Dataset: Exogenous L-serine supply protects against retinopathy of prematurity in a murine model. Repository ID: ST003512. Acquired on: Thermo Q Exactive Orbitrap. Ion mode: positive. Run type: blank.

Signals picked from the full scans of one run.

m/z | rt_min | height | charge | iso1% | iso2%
233.914 | 0.19 | 6.3e5 | 1 | 5 | 88
105.954 | 0.19 | 5.6e4 | - | - | -
103.955 | 0.22 | 1.4e5 | - | - | -
237.910 | 0.22 | 1.2e5 | 1 | 6 | -
250.987 | 0.42 | 5.4e4 | - | - | -
98.072 | 0.48 | 7.3e5 | 1 | 3 | -
101.071 | 0.48 | 4.3e5 | - | - | -
87.056 | 0.48 | 1.7e5 | - | - | -
112.087 | 0.48 | 1.6e5 | - | - | -
75.056 | 0.48 | 1.4e5 | - | - | -
137.082 | 0.48 | 1.1e5 | - | - | -
117.066 | 0.48 | 1.1e5 | - | - | -
102.066 | 0.48 | 9.5e4 | - | - | -
128.082 | 0.48 | 7.0e4 | - | - | -
89.071 | 0.48 | 5.8e4 | - | - | -
349.074 | 0.53 | 8.8e4 | - | - | -
103.955 | 0.92 | 1.3e5 | - | - | -
74.061 | 1.08 | 1.9e5 | - | - | -
105.954 | 1.14 | 5.6e4 | - | - | -
284.294 | 1.19 | 1.6e5 | - | - | -
103.955 | 1.21 | 1.3e5 | - | - | -
103.955 | 1.27 | 1.5e5 | - | - | -
98.072 | 1.32 | 1.3e6 | 1 | 3 | -
101.071 | 1.32 | 6.2e5 | - | - | -
140.082 | 1.32 | 4.0e5 | - | - | -
112.087 | 1.32 | 3.6e5 | - | - | -
84.056 | 1.32 | 3.4e5 | - | - | -
73.077 | 1.32 | 3.2e5 | - | - | -
110.071 | 1.32 | 3.0e5 | - | - | -
87.056 | 1.32 | 2.9e5 | - | - | -
102.066 | 1.32 | 2.5e5 | - | - | -
97.076 | 1.32 | 2.5e5 | - | - | -
75.056 | 1.32 | 2.4e5 | - | - | -
137.082 | 1.32 | 2.4e5 | - | - | -
122.071 | 1.32 | 2.2e5 | 1 | 5 | -
113.071 | 1.32 | 2.1e5 | - | - | -
117.066 | 1.32 | 2.1e5 | - | - | -
114.066 | 1.32 | 2.0e5 | - | - | -
126.066 | 1.32 | 1.6e5 | - | - | -
128.082 | 1.32 | 1.5e5 | - | - | -
